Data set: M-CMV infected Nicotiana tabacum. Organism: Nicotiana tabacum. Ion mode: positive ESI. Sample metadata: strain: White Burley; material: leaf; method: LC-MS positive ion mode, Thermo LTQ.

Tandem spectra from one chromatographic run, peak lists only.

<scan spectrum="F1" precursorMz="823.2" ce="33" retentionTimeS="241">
<mz>538.4 805.5 659.4 700.2 627.4 698.4 660.3 506.4 791.4 643.6 699.3 536.3 789.4 804.8 628.4 773.3 658.7 790.5 661.3 629.5 803.3 666.4</mz>
<intensity>999 398 358 313 247 228 220 171 161 137 137 128 122 119 108 106 90 86 76 60 59 43</intensity>
</scan>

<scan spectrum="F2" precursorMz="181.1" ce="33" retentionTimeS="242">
<mz>134.0 133.1 163.0 135.0 132.0 148.9 162.0 164.1 161.0</mz>
<intensity>999 762 321 210 74 55 51 32 22</intensity>
</scan>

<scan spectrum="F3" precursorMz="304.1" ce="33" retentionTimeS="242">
<mz>287.0 286.3 199.0 285.2 111.0</mz>
<intensity>999 206 195 55 28</intensity>
</scan>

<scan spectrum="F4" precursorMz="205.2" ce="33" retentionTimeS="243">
<mz>187.1 186.2 170.0 148.9 169.0 188.1 172.9</mz>
<intensity>999 539 288 89 88 40 22</intensity>
</scan>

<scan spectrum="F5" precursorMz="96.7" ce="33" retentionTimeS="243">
<mz>95.9 96.9</mz>
<intensity>999 591</intensity>
</scan>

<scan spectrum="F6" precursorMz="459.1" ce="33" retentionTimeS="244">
<mz>211.1 193.1 175.2 423.2 135.1 441.4 440.6 133.2 231.0</mz>
<intensity>999 415 266 168 147 79 72 39 29</intensity>
</scan>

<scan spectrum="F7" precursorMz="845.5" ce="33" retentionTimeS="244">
<mz>813.5 814.5 722.4 690.5 691.5 723.5 650.5 827.5</mz>
<intensity>999 346 176 165 73 58 41 33</intensity>
</scan>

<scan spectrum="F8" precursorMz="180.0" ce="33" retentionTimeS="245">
<mz>132.9 163.1 134.0 131.9 162.2 135.0 161.0 151.1 94.9 148.0 152.0 147.0</mz>
<intensity>999 841 714 264 136 111 89 65 56 47 29 29</intensity>
</scan>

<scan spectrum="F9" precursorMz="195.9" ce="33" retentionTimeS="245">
<mz>163.9 163.0 178.1 177.2 181.7 134.1 179.0 135.2</mz>
<intensity>999 286 51 50 49 43 31 28</intensity>
</scan>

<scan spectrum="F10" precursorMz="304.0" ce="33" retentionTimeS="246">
<mz>286.9 199.1 285.4</mz>
<intensity>999 182 51</intensity>
</scan>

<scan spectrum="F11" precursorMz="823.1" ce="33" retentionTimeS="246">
<mz>659.3 627.4 660.3 803.4 641.6 628.4 804.5 642.6 789.4 303.4 790.4 583.6 285.2</mz>
<intensity>999 332 297 260 190 138 123 80 56 51 30 27 24</intensity>
</scan>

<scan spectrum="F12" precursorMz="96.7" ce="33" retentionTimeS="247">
<mz>95.9 97.0</mz>
<intensity>999 587</intensity>
</scan>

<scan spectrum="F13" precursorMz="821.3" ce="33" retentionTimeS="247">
<mz>659.3 627.4 803.5 641.5 303.3 789.4 583.5 285.3</mz>
<intensity>999 412 250 243 63 61 52 27</intensity>
</scan>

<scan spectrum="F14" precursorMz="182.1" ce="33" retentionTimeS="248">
<mz>163.0 134.1 164.0 133.0 135.1 125.0 149.9</mz>
<intensity>999 149 140 74 64 32 21</intensity>
</scan>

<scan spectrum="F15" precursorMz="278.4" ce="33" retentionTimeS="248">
<mz>233.1 234.1 117.0 105.0 90.9 191.0 155.1 149.0 205.2 204.5</mz>
<intensity>999 200 175 149 142 116 108 86 73 34</intensity>
</scan>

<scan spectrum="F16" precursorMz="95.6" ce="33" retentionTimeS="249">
<mz>96.0 94.9</mz>
<intensity>999 362</intensity>
</scan>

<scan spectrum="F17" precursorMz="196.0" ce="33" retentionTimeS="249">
<mz>163.9 163.0 178.1 177.1 134.1 135.1 182.0 179.0 167.0 149.0</mz>
<intensity>999 229 114 77 60 51 34 32 27 20</intensity>
</scan>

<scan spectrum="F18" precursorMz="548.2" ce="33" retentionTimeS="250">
<mz>531.1 530.3 414.1 385.5</mz>
<intensity>999 112 31 26</intensity>
</scan>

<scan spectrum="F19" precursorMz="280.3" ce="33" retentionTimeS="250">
<mz>234.2 204.9 149.0 233.2 90.9 117.0 192.0 105.1 118.0 235.2 156.1 105.9 206.0 91.9 204.3 155.2</mz>
<intensity>999 327 161 144 105 94 89 86 82 80 71 61 53 52 48 45</intensity>
</scan>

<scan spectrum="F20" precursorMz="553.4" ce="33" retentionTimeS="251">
<mz>245.1 331.3 509.4 332.3 510.5 203.1 491.4 374.2 535.3 246.2 311.1 492.4 330.2 287.4 201.9 536.4</mz>
<intensity>999 489 328 146 123 122 120 94 69 55 50 41 37 35 25 24</intensity>
</scan>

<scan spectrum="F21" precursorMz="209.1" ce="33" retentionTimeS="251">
<mz>191.1 109.0 135.0 153.0 173.1 163.1 123.1 190.2 133.9 175.9</mz>
<intensity>999 281 139 114 99 68 59 31 30 21</intensity>
</scan>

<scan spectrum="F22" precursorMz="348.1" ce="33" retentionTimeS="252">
<mz>330.9 313.2 209.2 227.1</mz>
<intensity>999 114 81 25</intensity>
</scan>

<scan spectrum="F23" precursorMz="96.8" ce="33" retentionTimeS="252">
<mz>96.9 68.7</mz>
<intensity>999 23</intensity>
</scan>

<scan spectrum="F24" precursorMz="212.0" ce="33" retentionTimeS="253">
<mz>195.0</mz>
<intensity>999</intensity>
</scan>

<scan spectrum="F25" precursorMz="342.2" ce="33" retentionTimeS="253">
<mz>325.1</mz>
<intensity>999</intensity>
</scan>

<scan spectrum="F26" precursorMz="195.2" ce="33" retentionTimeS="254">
<mz>134.1 135.0 133.1</mz>
<intensity>999 231 94</intensity>
</scan>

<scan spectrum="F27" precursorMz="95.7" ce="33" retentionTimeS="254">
<mz>95.9 94.9</mz>
<intensity>999 335</intensity>
</scan>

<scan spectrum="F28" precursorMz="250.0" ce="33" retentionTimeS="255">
<mz>232.9 214.8 187.1</mz>
<intensity>999 432 30</intensity>
</scan>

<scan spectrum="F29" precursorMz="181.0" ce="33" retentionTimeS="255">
<mz>134.0 133.0 163.1 135.0 131.9 162.1 149.0 160.9 164.0</mz>
<intensity>999 737 424 204 72 56 54 36 24</intensity>
</scan>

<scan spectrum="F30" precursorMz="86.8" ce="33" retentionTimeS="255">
<mz>86.8 69.0 69.9 57.9</mz>
<intensity>999 13 1 1</intensity>
</scan>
